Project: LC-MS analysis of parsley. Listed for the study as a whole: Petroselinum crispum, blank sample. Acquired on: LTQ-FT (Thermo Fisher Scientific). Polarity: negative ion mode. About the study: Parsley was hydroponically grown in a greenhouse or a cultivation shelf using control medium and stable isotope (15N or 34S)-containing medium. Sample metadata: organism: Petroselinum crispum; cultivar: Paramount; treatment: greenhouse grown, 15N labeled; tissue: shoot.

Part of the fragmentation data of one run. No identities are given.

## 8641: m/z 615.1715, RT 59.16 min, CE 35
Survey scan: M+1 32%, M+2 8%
(553.218,8%) | (513.137,16%) | (509.266,4%) | (471.199,100%) | (469.206,23%) | (451.087,5%) | (427.289,16%) | (389.162,3%) | (349.125,4%) | (325.203,5%) | (307.217,11%)

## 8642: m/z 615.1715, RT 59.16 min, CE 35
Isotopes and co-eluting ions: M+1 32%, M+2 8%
(584.677,2%) | (554.289,8%) | (553.605,3%) | (514.224,14%) | (513.220,6%) | (510.280,3%) | (472.183,100%) | (471.172,36%) | (470.229,20%) | (469.303,12%) | (452.183,4%) | (451.142,2%) | (428.327,17%) | (427.280,7%) | (350.188,4%) | (349.135,3%) | (326.229,4%) | (325.106,5%) | (308.193,8%) | (307.072,8%)

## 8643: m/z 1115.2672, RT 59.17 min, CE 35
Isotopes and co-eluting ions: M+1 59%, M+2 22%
(1071.085,27%) | (1070.347,4%) | (1029.040,2%) | (1027.174,100%) | (985.207,3%)

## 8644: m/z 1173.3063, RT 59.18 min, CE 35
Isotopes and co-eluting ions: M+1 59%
(1129.159,100%) | (1087.290,3%) | (469.201,3%)

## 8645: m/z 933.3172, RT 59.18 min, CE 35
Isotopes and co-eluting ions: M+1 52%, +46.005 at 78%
(889.293,8%) | (809.222,3%) | (799.213,51%) | (771.267,4%) | (757.264,100%) | (739.265,7%) | (623.223,5%) | (433.124,2%) | (415.235,9%) | (397.131,4%) | (389.192,3%) | (355.104,4%)

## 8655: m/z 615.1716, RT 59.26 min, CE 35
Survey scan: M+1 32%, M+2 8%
(554.307,10%) | (553.306,5%) | (514.192,15%) | (513.292,9%) | (510.362,4%) | (472.193,100%) | (471.182,63%) | (470.212,19%) | (469.229,15%) | (452.246,5%) | (451.177,5%) | (428.305,15%) | (427.234,11%) | (390.231,2%) | (350.267,2%) | (349.172,4%) | (326.170,4%) | (325.098,4%) | (308.232,6%) | (307.171,11%) | (229.087,2%)

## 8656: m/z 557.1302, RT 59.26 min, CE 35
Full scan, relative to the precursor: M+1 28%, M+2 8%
(535.095,3%) | (513.128,100%) | (471.231,2%) | (393.266,2%) | (349.182,3%)

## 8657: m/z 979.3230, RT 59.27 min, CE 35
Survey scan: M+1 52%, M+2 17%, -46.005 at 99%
(962.220,52%) | (961.481,100%) | (951.427,34%) | (948.968,30%) | (943.023,91%) | (900.299,22%) | (888.640,40%) | (855.770,36%) | (816.718,33%) | (803.605,59%) | (799.307,49%) | (649.259,87%) | (637.495,57%) | (587.169,52%) | (545.153,36%) | (433.284,69%) | (388.822,38%)

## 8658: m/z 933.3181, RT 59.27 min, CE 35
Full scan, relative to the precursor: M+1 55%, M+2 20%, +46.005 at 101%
(889.360,10%) | (809.393,3%) | (799.149,55%) | (771.217,3%) | (757.294,100%) | (739.317,7%) | (623.252,4%) | (415.225,10%) | (397.222,5%) | (389.363,3%) | (355.130,3%)

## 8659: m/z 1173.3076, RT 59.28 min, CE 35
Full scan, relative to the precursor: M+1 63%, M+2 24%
(1129.108,100%) | (1087.207,3%)

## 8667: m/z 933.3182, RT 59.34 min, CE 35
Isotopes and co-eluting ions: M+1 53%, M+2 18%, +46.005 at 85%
(889.256,9%) | (809.406,4%) | (799.239,60%) | (771.284,4%) | (757.234,100%) | (739.300,6%) | (623.232,5%) | (485.279,2%) | (415.227,8%) | (397.144,5%) | (389.179,2%) | (355.201,3%) | (295.226,2%)

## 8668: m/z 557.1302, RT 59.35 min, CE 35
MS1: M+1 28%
(535.064,4%) | (513.155,100%) | (471.112,3%) | (349.226,2%)
